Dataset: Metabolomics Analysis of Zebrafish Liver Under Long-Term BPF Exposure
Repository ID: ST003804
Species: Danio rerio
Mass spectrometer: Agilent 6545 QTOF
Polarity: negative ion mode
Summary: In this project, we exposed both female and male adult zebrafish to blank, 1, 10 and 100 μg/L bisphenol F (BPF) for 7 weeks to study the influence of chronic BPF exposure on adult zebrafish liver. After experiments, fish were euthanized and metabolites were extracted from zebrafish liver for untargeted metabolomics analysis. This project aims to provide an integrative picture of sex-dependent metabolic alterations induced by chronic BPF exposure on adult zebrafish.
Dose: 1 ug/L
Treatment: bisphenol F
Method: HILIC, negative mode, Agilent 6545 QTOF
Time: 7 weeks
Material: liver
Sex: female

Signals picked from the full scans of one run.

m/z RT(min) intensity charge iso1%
784.2 5.83 1.0e3 1 34
173.0 5.83 9.2e2 - -
227.0 5.83 8.0e2 - -
209.0 5.83 7.2e2 - -
85.0 5.83 6.9e2 - -
215.0 5.85 2.6e3 - -
217.0 5.85 9.7e2 - -
349.2 5.87 5.7e2 - -
353.1 5.87 5.4e2 - -
225.1 5.87 5.2e2 - -
113.0 5.88 3.4e3 - -
101.0 5.88 2.9e3 - -
143.0 5.88 1.9e3 - -
242.1 5.88 5.1e2 - -
179.1 5.90 2.6e4 1 5
195.1 5.90 9.1e3 1 6
359.1 5.90 7.8e3 1 13
119.0 5.90 6.8e3 1 6
161.0 5.90 4.0e3 1 7
149.0 5.90 7.5e2 - -
89.0 5.92 1.5e4 1 3
367.1 5.92 4.4e3 1 13
71.0 5.92 3.3e3 - -
547.2 5.92 1.4e3 - -
366.1 5.92 1.0e3 - -
131.0 5.92 9.5e2 - -
283.2 5.92 5.7e2 - -
107.0 5.92 4.6e2 - -
143.0 5.93 2.1e3 - -
283.0 5.93 7.5e2 - -
220.0 5.95 7.4e2 - -
165.0 5.97 8.0e3 - -
143.0 5.97 1.2e3 - -
292.0 5.97 5.0e2 - -
298.1 5.98 3.1e4 1 8
310.1 5.98 2.1e3 - -
118.1 6.00 3.7e4 1 4
174.0 6.00 1.7e3 - -
383.1 6.00 1.3e3 - -
292.1 6.00 1.2e3 - -
128.0 6.00 5.3e2 - -
310.1 6.02 2.2e3 - -
74.0 6.02 9.8e2 - -
261.1 6.03 6.4e2 - -
88.0 6.05 2.7e4 1 4
130.1 6.05 1.7e4 1 4
304.1 6.05 1.3e3 - -
115.0 6.07 1.6e3 - -
146.0 6.07 5.2e2 - -
175.0 6.08 9.7e4 1 4
87.0 6.08 1.2e3 - -
351.1 6.10 3.2e3 1 11
300.0 6.12 6.1e3 1 7
359.0 6.12 1.3e3 - -
80.0 6.17 8.5e3 1 6
624.1 6.17 9.7e2 - -
749.1 6.17 5.1e2 - -
501.0 6.17 4.5e2 - -
124.0 6.18 3.9e5 1 2
249.0 6.18 2.8e4 1 5
318.1 6.18 5.0e3 1 10
171.0 6.18 3.7e3 - -
499.1 6.18 2.2e3 - -
381.1 6.18 1.9e3 - -
168.0 6.18 9.8e2 - -
256.1 6.18 5.9e2 - -
195.0 6.27 1.8e3 - -
874.1 6.27 5.8e2 - -
403.6 6.33 1.1e3 - -
808.1 6.35 1.4e3 1 26
279.1 6.35 1.1e3 - -
298.0 6.37 2.0e3 - -
271.0 6.37 4.8e2 - -
116.9 6.38 6.4e2 - -
270.1 6.41 1.0e3 - -
195.1 6.43 5.7e3 1 7
125.0 6.43 4.9e2 - -
154.1 6.45 7.3e3 1 9
365.1 6.45 4.9e2 - -
145.1 6.46 5.0e4 1 5
291.1 6.46 2.4e3 1 16
127.1 6.46 1.6e3 - -
319.0 6.46 1.0e3 - -
300.1 6.46 1.0e3 - -
313.1 6.46 9.6e2 - -
255.2 6.46 9.2e2 - -
143.0 6.50 7.5e2 - -
111.0 6.50 5.6e2 - -
159.0 6.50 4.5e2 - -
131.0 6.55 8.3e3 - -
205.0 6.55 1.7e3 - -
113.0 6.55 6.8e2 - -
114.0 6.55 4.6e2 - -
487.2 6.56 2.5e3 - -
337.1 6.56 1.1e3 - -
305.0 6.56 6.5e2 - -
473.2 6.60 3.6e3 1 15
147.0 6.60 1.6e3 - -
496.2 6.60 1.1e3 - -
124.0 6.60 6.5e2 - -
